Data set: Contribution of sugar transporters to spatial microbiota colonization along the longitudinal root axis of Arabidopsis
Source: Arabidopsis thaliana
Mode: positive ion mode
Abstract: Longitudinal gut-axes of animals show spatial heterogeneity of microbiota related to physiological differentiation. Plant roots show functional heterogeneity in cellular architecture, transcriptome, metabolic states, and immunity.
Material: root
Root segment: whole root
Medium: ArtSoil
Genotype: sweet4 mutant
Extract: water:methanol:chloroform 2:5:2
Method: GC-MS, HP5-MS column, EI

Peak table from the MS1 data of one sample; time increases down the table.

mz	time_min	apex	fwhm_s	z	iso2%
242.1	19.96	4.6e3	2	-	-
161.0	19.96	4.4e3	2	-	-
202.0	19.96	4.3e3	2	-	-
289.1	19.96	4.3e3	2	-	-
181.0	19.96	4.1e3	2	-	-
87.0	19.96	3.9e3	2	-	-
463.2	19.96	3.8e3	1	-	-
304.1	19.96	3.7e3	2	-	-
83.0	19.96	3.4e3	2	-	-
85.0	19.96	3.4e3	3	-	-
151.0	19.96	3.3e3	2	-	-
234.1	19.96	3.1e3	2	-	-
335.1	19.96	3.1e3	2	1	21
111.0	19.96	3.1e3	2	-	-
185.0	19.96	3.0e3	2	-	-
464.2	19.96	3.0e3	2	-	-
275.0	19.96	2.8e3	2	-	-
373.1	19.96	2.7e3	2	-	-
184.0	19.96	2.7e3	3	-	-
359.1	19.96	2.5e3	2	-	-
374.1	19.96	2.5e3	2	-	-
277.1	19.96	2.5e3	2	-	-
256.0	19.96	2.4e3	2	-	-
88.0	19.96	2.3e3	2	-	-
154.0	19.96	2.3e3	2	-	-
401.0	19.96	2.2e3	2	1	-
377.1	19.96	2.1e3	2	-	-
114.0	19.96	2.1e3	2	-	-
140.0	19.96	2.0e3	2	-	-
467.2	19.96	2.0e3	2	1	-
182.0	19.96	1.7e3	2	-	-
278.1	19.96	1.7e3	2	-	-
267.9	19.96	1.6e3	2	-	-
125.0	19.96	1.6e3	2	-	-
213.0	19.96	1.4e3	2	-	-
310.0	19.96	1.4e3	2	-	-
266.0	19.96	1.4e3	2	-	-
435.2	19.96	8.8e3	2	-	-
134.0	19.96	8.1e3	3	-	-
317.1	19.96	6.9e3	2	-	-
295.1	19.96	6.5e3	2	1	24
115.0	19.96	5.8e3	2	-	-
341.0	19.96	5.2e3	2	-	-
436.2	19.96	5.1e3	2	-	-
303.1	19.96	4.9e3	2	-	-
431.1	19.96	4.8e3	2	1	-
153.0	19.96	4.3e3	2	-	-
503.1	19.96	3.9e3	2	1	-
267.0	19.96	3.7e3	2	-	-
99.0	19.96	3.4e3	2	-	-
369.1	19.96	3.0e3	2	1	28
228.1	19.96	2.9e3	2	-	-
279.1	19.96	2.6e3	2	-	-
343.0	19.96	2.3e3	2	-	-
61.0	19.96	2.3e3	3	-	-
342.0	19.96	2.1e3	2	-	-
174.0	19.96	2.0e3	2	-	-
235.0	19.96	1.8e3	2	-	-
269.0	19.96	1.8e3	4	-	-
465.2	19.96	1.6e3	2	-	-
379.1	19.96	1.4e3	1	1	-
399.0	19.96	1.4e3	1	1	-
287.0	19.96	1.3e3	2	-	-
393.1	19.96	1.3e3	2	-	-
265.0	19.96	4.1e3	2	-	-
415.0	19.96	2.0e3	2	-	-
433.1	19.96	1.9e3	2	-	-
324.9	19.96	1.4e3	2	1	-
405.1	19.96	1.4e3	3	-	-
270.1	19.97	2.6e3	2	-	-
197.0	19.97	6.8e3	2	1	-
285.1	19.99	1.5e3	2	-	-
284.1	20.00	4.2e3	2	-	-
123.1	20.01	1.5e3	2	-	-
84.0	20.01	2.4e3	2	-	-
82.1	20.01	2.1e3	3	-	-
112.0	20.01	1.9e3	2	-	-
201.1	20.01	6.4e3	2	1	-
313.2	20.01	4.6e3	2	1	-
329.3	20.01	4.5e3	2	1	-
83.0	20.01	3.8e3	2	-	-
71.1	20.01	3.7e3	2	-	-
111.1	20.01	3.5e3	2	-	-
98.0	20.01	3.3e3	1	-	-
145.0	20.01	3.1e3	2	-	-
95.1	20.01	2.9e3	2	-	-
159.0	20.01	2.8e3	2	-	-
139.0	20.01	2.0e3	2	-	-
172.0	20.01	1.3e3	2	-	-
97.0	20.02	4.1e3	2	-	-
213.1	20.02	3.9e3	2	1	-
297.2	20.02	1.5e3	2	-	-
145.0	20.10	4.5e3	2	-	-
159.0	20.10	4.4e3	2	1	-
95.0	20.10	4.0e3	2	-	-
156.0	20.10	2.9e3	2	-	-
82.0	20.10	2.8e3	3	-	-
231.1	20.10	2.7e3	2	-	-
229.1	20.10	2.6e3	3	-	-
246.1	20.10	2.4e3	2	-	-
